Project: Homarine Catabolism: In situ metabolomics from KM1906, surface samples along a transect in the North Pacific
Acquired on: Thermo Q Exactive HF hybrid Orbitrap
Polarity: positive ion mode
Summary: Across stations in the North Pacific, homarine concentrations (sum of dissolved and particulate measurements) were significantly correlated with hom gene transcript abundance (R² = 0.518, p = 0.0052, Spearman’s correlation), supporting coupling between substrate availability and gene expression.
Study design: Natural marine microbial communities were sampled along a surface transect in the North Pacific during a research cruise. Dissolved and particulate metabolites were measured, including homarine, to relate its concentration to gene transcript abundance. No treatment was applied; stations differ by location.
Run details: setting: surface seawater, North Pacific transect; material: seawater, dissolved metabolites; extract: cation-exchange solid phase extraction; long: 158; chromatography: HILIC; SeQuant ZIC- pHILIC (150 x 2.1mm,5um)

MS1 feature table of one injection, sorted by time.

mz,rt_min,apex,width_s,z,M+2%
220.925,11.90,2.2e4,52,-,-
360.324,11.90,1.9e4,45,-,-
185.154,11.90,1.6e4,17,-,-
226.038,11.91,4.3e4,13,-,-
553.871,11.91,1.7e4,53,-,-
102.055,11.93,5.8e4,17,-,-
188.055,11.93,2.0e4,10,-,-
314.147,11.93,1.8e4,38,-,-
387.972,11.93,1.7e4,15,-,-
181.011,11.95,1.6e4,9,-,-
202.144,11.96,1.7e4,9,-,-
117.102,11.96,1.7e4,152,-,-
130.061,11.96,1.6e4,19,-,-
77.039,11.98,3.1e4,33,-,-
304.899,11.98,1.9e4,62,-,-
129.091,11.98,1.7e4,14,-,-
183.975,11.99,1.8e4,34,-,-
246.099,11.99,1.7e4,40,-,-
168.029,12.01,4.1e4,14,-,-
285.119,12.01,2.3e4,19,-,-
261.952,12.01,1.6e4,22,-,-
315.946,12.02,3.6e4,14,-,-
140.021,12.04,2.1e4,142,-,-
198.085,12.05,8.5e4,18,-,-
184.073,12.05,8.2e4,20,-,-
210.040,12.05,4.7e4,13,-,-
300.977,12.05,2.4e4,23,-,-
115.087,12.05,2.1e4,55,-,-
278.995,12.05,2.1e4,31,-,-
209.154,12.05,1.6e4,15,-,-
178.009,12.09,8.6e4,15,-,-
159.076,12.09,7.3e4,17,-,-
275.928,12.09,3.9e4,21,-,-
144.066,12.09,2.3e4,13,-,-
152.128,12.09,1.9e4,40,-,-
158.067,12.09,1.8e4,17,-,-
88.040,12.10,2.6e4,17,-,-
184.024,12.10,2.1e4,19,-,-
122.006,12.12,2.4e4,32,-,-
398.913,12.12,2.2e4,35,-,-
162.076,12.13,7.1e4,13,-,-
274.894,12.13,2.1e4,22,-,-
358.877,12.13,1.8e4,35,-,-
300.885,12.15,7.5e4,28,-,-
168.946,12.15,5.5e4,26,-,-
234.918,12.15,4.4e4,26,-,-
199.991,12.15,4.3e4,13,-,-
280.900,12.15,2.9e4,31,-,-
357.880,12.15,2.9e4,27,-,-
322.910,12.16,4.3e4,70,-,-
316.954,12.16,1.9e4,14,-,-
180.049,12.16,1.8e4,19,-,-
60.058,12.18,6.1e4,22,-,-
378.862,12.18,5.1e4,25,-,-
162.929,12.18,3.9e4,26,-,-
390.964,12.18,2.1e4,35,-,-
121.101,12.20,1.6e4,13,-,-
294.877,12.20,1.6e4,28,-,-
202.922,12.21,3.8e4,26,-,-
315.920,12.21,2.5e4,26,-,-
368.097,12.21,1.7e4,12,-,-
375.887,12.21,1.6e4,22,-,-
101.116,12.21,1.6e4,34,-,-
360.852,12.23,2.0e4,26,-,-
422.869,12.23,1.8e4,24,-,-
106.972,12.23,1.6e4,14,-,-
240.918,12.24,4.9e4,31,-,-
294.972,12.24,4.1e4,32,-,-
203.956,12.24,2.8e4,29,-,-
438.829,12.24,2.5e4,29,-,-
353.906,12.24,2.4e4,30,-,-
144.927,12.26,6.1e4,37,-,-
452.881,12.26,1.8e4,23,-,-
124.041,12.26,1.7e4,42,-,-
166.050,12.26,1.7e4,56,-,-
210.998,12.27,1.6e4,7,-,-
329.280,12.27,1.6e4,28,-,-
279.903,12.29,3.9e4,30,-,-
206.102,12.29,2.3e4,30,-,-
256.165,12.29,1.7e4,35,-,-
233.056,12.30,2.7e4,21,-,-
238.107,12.32,3.2e4,14,-,-
354.060,12.32,1.8e4,9,-,-
174.040,12.34,3.4e4,11,-,-
195.088,12.34,1.9e4,82,-,-
202.032,12.35,2.3e4,14,-,-
246.099,12.35,1.9e4,14,-,-
228.997,12.37,4.7e4,17,-,-
357.098,12.37,1.7e4,124,-,-
110.024,12.37,1.7e4,10,-,-
156.029,12.37,1.6e4,10,-,-
396.395,12.38,2.5e4,40,-,-
136.076,12.38,1.9e4,10,-,-
375.139,12.40,4.4e4,17,-,-
649.108,12.40,2.9e4,16,-,-
304.248,12.40,2.0e4,118,-,-
435.105,12.40,1.7e4,9,-,-
265.041,12.41,2.3e4,16,-,-
333.038,12.41,2.2e4,12,-,-
227.200,12.41,1.8e4,24,-,-
